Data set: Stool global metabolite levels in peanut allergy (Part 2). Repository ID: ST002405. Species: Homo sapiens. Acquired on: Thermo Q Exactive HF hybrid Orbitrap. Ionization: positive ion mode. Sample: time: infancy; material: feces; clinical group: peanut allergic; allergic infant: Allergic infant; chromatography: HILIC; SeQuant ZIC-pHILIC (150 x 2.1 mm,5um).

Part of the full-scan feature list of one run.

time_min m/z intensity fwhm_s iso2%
0.16 354.2836 2.4e5 13 -
0.18 171.1495 6.8e5 23 -
0.18 168.1235 2.3e5 6 -
0.18 126.0555 1.8e5 8 -
0.18 151.0970 1.6e5 6 -
0.21 123.0559 1.9e5 18 -
0.28 86.0608 1.5e5 32 -
0.31 128.0712 1.9e5 41 -
0.57 136.0623 1.6e5 20 -
0.78 338.3425 1.3e5 14 -
1.33 152.1284 5.7e5 150 -
1.33 81.0536 2.2e5 150 -
1.33 338.3408 1.6e5 80 -
2.08 338.3416 1.9e5 50 -
2.10 168.9463 6.5e5 137 -
2.10 180.1599 1.9e5 144 -
2.28 163.1332 5.6e5 156 -
2.52 139.0183 2.5e5 143 -
2.56 146.9806 5.8e5 154 -
2.59 234.0776 4.1e5 11 -
2.59 105.0429 1.7e5 74 -
2.70 171.1131 8.0e5 154 -
2.81 338.3421 7.3e5 15 -
2.81 300.3402 1.3e5 8 -
2.83 300.1990 4.5e5 12 -
2.83 312.3271 2.0e5 12 -
2.83 285.2432 1.8e5 12 -
2.83 452.3241 1.4e5 15 -
2.83 467.0366 1.3e5 13 -
2.85 284.2954 4.8e5 12 -
2.85 532.3320 3.3e5 13 -
2.85 318.3005 2.7e5 13 -
2.85 256.8506 2.1e5 13 -
2.85 302.2694 1.8e5 13 -
2.85 283.2623 1.5e5 17 -
2.89 288.2538 7.0e5 12 -
2.89 393.2864 6.3e5 15 5
2.89 328.3215 6.0e5 13 -
2.89 271.2273 5.8e5 15 -
2.89 283.2641 1.8e5 15 -
2.89 279.1593 1.4e5 13 -
2.92 534.3479 6.0e5 18 -
2.92 279.2325 2.1e5 15 -
2.92 535.3476 1.7e5 7 -
2.92 330.2656 1.5e5 15 -
2.92 329.0070 1.4e5 13 -
2.92 101.0604 1.4e5 20 -
2.92 453.0368 1.3e5 15 -
2.92 327.0083 1.3e5 24 -
2.95 272.2014 6.0e5 15 -
2.95 332.2808 2.3e5 17 -
2.95 267.1236 2.1e5 16 -
2.95 351.1805 2.1e5 15 -
2.95 368.2073 1.8e5 17 -
2.95 276.2177 1.7e5 12 -
2.95 545.3124 1.6e5 18 -
2.95 295.2272 1.3e5 20 -
2.98 177.0551 2.2e5 12 -
2.98 547.3295 1.6e5 17 -
2.98 246.0990 1.5e5 20 -
2.98 307.2171 1.4e5 19 -
2.98 298.2450 1.2e5 13 -
3.01 331.2173 7.5e5 16 -
3.01 236.1133 5.3e5 10 -
3.01 315.2534 4.6e5 14 -
3.01 223.0970 4.0e5 14 -
3.01 548.3296 2.9e5 20 -
3.01 332.2786 2.3e5 18 -
3.01 105.0705 1.7e5 16 -
3.01 301.2943 1.5e5 8 -
3.03 210.1355 2.0e5 10 -
3.03 281.2485 1.3e5 18 -
3.06 284.0568 9.3e5 11 -
3.06 337.2002 2.4e5 16 -
3.06 313.2382 2.4e5 14 -
3.06 336.1445 1.7e5 16 -
3.06 194.1404 1.7e5 11 -
3.06 302.0133 1.6e5 10 -
3.09 116.0534 7.5e5 14 -
3.09 206.0677 7.4e5 10 -
3.09 550.3413 6.8e5 16 -
3.09 309.1340 5.5e5 10 -
3.09 316.2126 5.2e5 16 -
3.09 326.1609 4.3e5 12 -
3.09 256.1698 3.9e5 14 -
3.09 434.2421 3.6e5 17 -
3.09 527.9926 2.6e5 23 -
3.09 144.0812 2.4e5 19 -
3.09 183.0784 2.3e5 10 -
3.09 337.2025 2.2e5 14 -
3.09 326.2318 1.9e5 14 -
3.09 557.3450 1.9e5 27 -
3.09 551.3418 1.8e5 19 -
3.09 218.0671 1.7e5 10 -
3.09 523.2905 1.7e5 12 -
3.09 498.3134 1.6e5 11 -
3.09 354.0882 1.6e5 12 -
3.09 446.0845 1.4e5 23 -
3.09 246.1488 1.4e5 12 -
3.09 320.1935 1.3e5 12 -
3.12 203.1217 8.7e5 11 -
3.12 400.0954 7.4e5 17 -
3.12 367.0952 5.9e5 14 -
3.12 188.1286 5.0e5 11 -
3.12 527.6587 4.9e5 18 -
3.12 370.2027 4.4e5 18 -
3.12 434.2459 4.0e5 11 -
3.12 266.1393 3.7e5 16 -
3.12 326.1591 3.4e5 16 -
3.12 523.2950 2.1e5 11 -
3.12 572.3557 1.7e5 14 -
3.12 181.1228 1.5e5 16 -
3.12 317.1877 1.4e5 16 -
3.12 406.2027 1.3e5 18 -
3.15 284.1287 8.1e5 11 -
3.15 400.0928 6.6e5 18 -
3.15 243.1278 5.0e5 11 -
3.15 379.2502 4.5e5 18 -
3.15 527.6641 3.3e5 22 -
3.15 443.2753 3.3e5 12 -
3.15 421.2572 3.1e5 20 -
3.15 401.2610 3.1e5 16 -
3.15 368.1913 2.9e5 16 -
3.15 163.1122 2.4e5 9 -
3.15 236.1844 2.3e5 38 -
3.15 804.4877 2.3e5 25 -
3.15 423.2734 2.2e5 20 -
3.15 483.6328 2.1e5 16 -
3.15 258.1499 2.1e5 16 -
3.15 224.1857 2.1e5 9 -
3.15 782.9770 2.0e5 22 -
3.15 88.0222 2.0e5 18 -
3.15 848.5124 1.9e5 13 -
3.15 295.1802 1.8e5 16 -
3.15 379.7511 1.8e5 11 -
3.15 207.1596 1.7e5 9 -
3.15 586.6987 1.7e5 26 -
3.15 328.1770 1.6e5 14 -
3.15 401.0954 1.6e5 18 -
3.15 557.3507 1.6e5 21 -
3.15 228.1962 1.5e5 21 -
3.15 321.1810 1.5e5 11 -
3.15 826.5071 1.5e5 5 -
3.15 335.2215 1.5e5 14 -
3.15 224.1286 1.4e5 9 -
3.15 487.2992 1.4e5 14 -
3.15 166.0193 1.2e5 7 -
3.18 650.3953 6.8e5 22 -
3.18 716.4353 6.3e5 22 -
3.18 319.1647 5.3e5 12 -
3.18 738.4476 5.2e5 24 -
3.18 512.9836 4.9e5 16 -
3.18 370.2059 4.3e5 20 -
3.18 296.1470 3.8e5 12 -
3.18 377.2325 3.7e5 16 -
3.18 557.0103 3.7e5 21 -
3.18 399.2488 3.7e5 16 -
3.18 542.3350 3.6e5 16 -
3.18 357.2351 3.5e5 16 -
3.18 498.3078 3.3e5 20 -
3.18 483.6378 2.6e5 14 -
3.18 498.6483 2.5e5 14 -
3.18 252.1229 2.5e5 11 -
3.18 287.1978 2.5e5 11 -
3.18 571.6852 2.3e5 18 -
3.18 739.4504 2.1e5 26 -
3.18 483.9670 2.0e5 22 -
3.18 442.2128 2.0e5 12 -
3.18 354.2854 1.9e5 32 -
3.18 368.3968 1.8e5 16 -
3.18 445.2879 1.7e5 15 -
3.18 446.0792 1.7e5 14 -
3.18 780.4629 1.5e5 10 -
3.18 371.7806 1.4e5 11 -
3.18 615.7110 1.4e5 9 -
3.21 285.1809 7.9e5 13 -
3.21 628.3823 6.9e5 20 -
3.21 246.1702 6.6e5 13 -
3.21 694.4205 6.2e5 22 -
3.21 606.3677 6.0e5 16 -
3.21 178.0359 5.3e5 11 -
3.21 319.1664 5.1e5 16 -
3.21 379.2476 4.5e5 16 -
3.21 652.4154 4.3e5 16 -
3.21 589.3061 3.7e5 20 -
3.21 399.2443 3.6e5 18 -
3.21 442.2083 3.0e5 13 -
3.21 236.0350 2.9e5 16 -
3.21 187.1445 2.9e5 10 -
3.21 202.1231 2.8e5 16 -
3.21 421.2621 2.7e5 22 -
3.21 287.1960 2.5e5 18 -
3.21 220.0462 2.3e5 12 -
3.21 740.4641 2.3e5 11 -
3.21 368.1877 2.2e5 16 -
3.21 465.2841 2.0e5 21 -
3.21 609.3916 1.6e5 16 -
3.21 824.4859 1.5e5 14 -
3.21 403.2216 1.5e5 13 -
3.21 469.2918 1.3e5 18 -
3.21 130.0654 1.3e5 16 -
3.21 540.8318 1.3e5 18 -
3.24 694.4249 7.0e5 16 -
3.24 229.1434 6.9e5 15 -
3.24 584.3560 5.3e5 20 -
3.24 652.4092 4.9e5 20 -
3.24 760.4614 3.9e5 18 -
3.24 782.4741 3.6e5 18 -
3.24 692.4075 3.2e5 18 -
3.24 196.1334 3.1e5 12 -
3.24 357.2372 3.0e5 16 -
3.24 348.2758 3.0e5 16 -
3.24 289.2120 2.8e5 12 -
3.24 355.2192 2.7e5 15 -
3.24 401.2639 2.4e5 16 -
3.24 562.8419 2.2e5 24 -
3.24 586.3613 2.0e5 29 -
3.24 784.4909 1.9e5 14 -
3.24 454.2820 1.8e5 11 -
3.24 496.3395 1.4e5 14 -
3.24 423.7756 1.3e5 11 -
3.24 211.1331 1.3e5 18 -
3.24 338.1611 1.3e5 14 -
3.27 589.3004 4.6e5 16 -
3.27 648.3808 4.5e5 15 -
3.27 604.3519 4.2e5 18 -
3.27 512.9888 4.0e5 20 -
3.27 736.4331 3.3e5 15 -
3.27 696.4418 2.5e5 13 -
3.27 228.1234 2.5e5 15 -
3.27 348.2737 2.5e5 18 -
3.27 482.3461 2.2e5 28 -
3.27 485.2657 2.0e5 13 -
3.30 672.4101 8.6e5 20 -
3.30 372.0886 8.3e5 18 -
3.30 564.3619 7.5e5 13 -
3.30 564.3574 7.5e5 16 -
3.30 234.1159 6.8e5 11 -
3.30 608.3868 6.7e5 14 -
3.30 560.3278 4.8e5 13 -
3.30 540.3288 4.7e5 13 -
3.30 369.9532 4.5e5 20 -
3.30 215.0964 4.0e5 11 -
3.30 387.0792 4.0e5 13 -
3.30 361.2121 3.8e5 15 -
3.30 385.2135 3.8e5 13 -
3.30 404.2080 3.8e5 7 -
3.30 648.3854 3.6e5 16 -
3.30 542.3394 3.6e5 9 -
3.30 319.2018 3.5e5 13 -
3.30 268.0999 3.3e5 14 -
3.30 738.9489 3.2e5 22 -
3.30 273.1806 3.1e5 17 -
3.30 584.8559 3.1e5 20 -
3.30 565.3599 2.3e5 13 -
3.30 192.1021 2.3e5 11 -
3.30 114.0920 2.2e5 13 -
3.30 217.1008 2.2e5 9 -
3.30 164.1073 1.9e5 11 -
3.30 220.1446 1.9e5 11 -
3.30 826.5000 1.5e5 20 -
3.30 498.9776 1.5e5 13 -
3.30 197.1176 1.5e5 9 -
3.30 557.6783 1.5e5 20 -
3.30 345.1800 1.4e5 13 -
3.30 276.1596 1.4e5 9 -
3.30 378.1555 1.4e5 9 -
3.30 480.3342 1.3e5 18 -
3.30 466.3533 1.3e5 18 -
3.33 520.3322 8.8e5 17 -
3.33 406.1064 6.3e5 11 -
3.33 175.0903 5.7e5 11 -
3.33 555.3090 5.2e5 17 -
3.33 406.1027 5.2e5 15 -
3.33 606.3726 5.2e5 20 -
3.33 562.3469 4.1e5 20 -
3.33 604.3572 3.7e5 9 -
3.33 516.2993 3.6e5 13 -
3.33 716.9412 2.8e5 15 -
3.33 383.1954 2.7e5 13 -
3.33 419.2137 2.6e5 15 -
3.33 236.0535 2.5e5 9 -
3.33 385.2102 2.4e5 15 -
3.33 279.1706 2.3e5 17 -
3.33 468.3710 2.0e5 21 -
3.33 629.3820 1.7e5 18 -
3.33 496.3023 1.6e5 11 -
3.33 468.9586 1.6e5 20 -
3.33 405.2016 1.5e5 19 -
3.33 451.3412 1.4e5 8 -
3.33 165.1027 1.4e5 8 -
3.33 208.1331 1.4e5 13 -
3.36 146.1179 9.2e5 9 -
3.36 555.3128 5.3e5 13 26
3.36 345.0616 3.8e5 15 -
3.36 422.2919 3.7e5 17 -
3.36 516.3037 3.3e5 15 -
3.36 250.1123 3.3e5 15 -
3.36 468.3665 2.9e5 17 -
3.36 518.3189 2.9e5 18 -
3.36 383.1978 2.8e5 13 -
3.36 390.2982 2.5e5 12 -
3.36 531.3096 2.5e5 15 -
3.36 553.2929 2.3e5 16 -
3.36 397.2119 2.2e5 14 -
3.36 361.1756 2.1e5 15 -
3.36 472.2738 1.9e5 19 -
3.36 282.0735 1.8e5 13 -
3.36 405.2626 1.7e5 16 -
3.36 359.1971 1.7e5 11 -
3.36 566.3396 1.6e5 15 -
3.36 324.0841 1.6e5 13 -
3.36 615.3144 1.5e5 11 -
3.39 335.1591 5.0e5 15 -
3.39 422.2889 3.9e5 17 -
3.39 345.0598 3.5e5 17 -
3.39 335.1612 3.4e5 15 -
3.39 297.1703 3.3e5 12 -
3.39 390.3010 2.3e5 11 -
3.39 184.1336 2.2e5 11 -
3.39 498.3406 2.1e5 17 -
3.39 482.3503 2.0e5 28 -
3.39 392.1236 1.8e5 12 -
3.39 193.1437 1.6e5 10 -
3.39 210.1705 1.6e5 10 -
3.39 422.2091 1.5e5 8 -
3.39 566.3316 1.5e5 9 -
3.43 312.1443 7.2e5 12 -
3.43 418.1880 6.2e5 10 -
3.43 343.2954 4.4e5 16 -
3.43 203.1181 3.7e5 10 -
3.43 164.0743 3.6e5 8 -
3.43 467.3400 3.0e5 12 -
3.43 628.3862 2.9e5 8 -
3.43 417.2036 2.6e5 10 -
3.43 373.2727 2.3e5 11 -
3.43 484.3658 2.3e5 19 -
3.43 158.0967 1.8e5 10 -
3.43 172.0972 1.7e5 24 -
3.43 333.1439 1.6e5 8 -
3.43 498.3455 1.5e5 23 -
3.43 296.1621 1.5e5 8 -
3.43 232.1543 1.5e5 20 -
3.43 591.5814 1.4e5 10 -
3.43 454.3508 1.3e5 10 -
3.46 392.3168 8.9e5 12 -
3.46 156.1387 5.4e5 12 -
3.46 159.1131 5.3e5 12 -
3.46 418.1914 4.8e5 10 -
3.46 401.2056 4.3e5 14 -
3.46 346.2588 3.7e5 10 -
3.46 436.2221 3.6e5 16 -
3.46 393.1503 3.3e5 10 -
3.46 417.2013 3.2e5 14 -
3.46 484.3613 2.8e5 23 -
3.46 467.3365 2.7e5 14 -
3.46 470.3843 2.0e5 10 -
3.46 201.1236 1.7e5 14 -
3.46 150.0585 1.7e5 22 -
3.46 265.1545 1.5e5 12 -
3.49 389.2682 8.5e5 12 -
3.49 353.2468 7.7e5 12 -
3.49 201.1601 7.7e5 10 -
3.49 275.1391 7.2e5 10 -
3.49 830.5769 6.2e5 8 -
3.49 896.5552 6.1e5 10 -
3.49 491.2852 5.2e5 12 -
3.49 401.2087 3.7e5 21 -
3.49 962.5321 3.3e5 8 -
3.49 371.2600 3.2e5 12 -
3.49 393.1536 2.4e5 14 -
3.49 500.3609 2.2e5 16 -
3.49 500.3557 1.9e5 23 -
3.49 431.3149 1.6e5 23 -
3.49 329.2325 1.5e5 10 -
3.49 591.0620 1.3e5 10 -
3.52 371.2572 4.1e5 10 -
3.52 349.2127 4.0e5 10 -
3.52 335.1959 3.4e5 10 -
3.52 623.3056 3.2e5 10 -
3.52 336.1922 2.6e5 8 -
3.52 408.2809 2.5e5 8 -
3.52 815.5651 2.2e5 8 -
3.52 343.1651 2.2e5 18 -
3.52 377.2079 2.2e5 16 -
3.52 305.2326 2.0e5 8 -
3.52 393.3177 2.0e5 10 -
3.52 391.2227 1.9e5 12 -
3.52 224.1282 1.8e5 12 -
3.52 282.1334 1.7e5 8 -
3.52 362.2551 1.6e5 10 -
3.52 291.1713 1.6e5 20 -
3.52 170.1181 1.6e5 19 -
3.52 605.2968 1.6e5 14 -
3.52 333.1825 1.5e5 14 -
3.52 571.3070 1.4e5 10 -
3.52 364.2682 1.3e5 21 -
3.56 609.3284 9.1e5 10 -
3.56 407.2809 8.3e5 10 -
3.56 607.3132 7.6e5 8 -
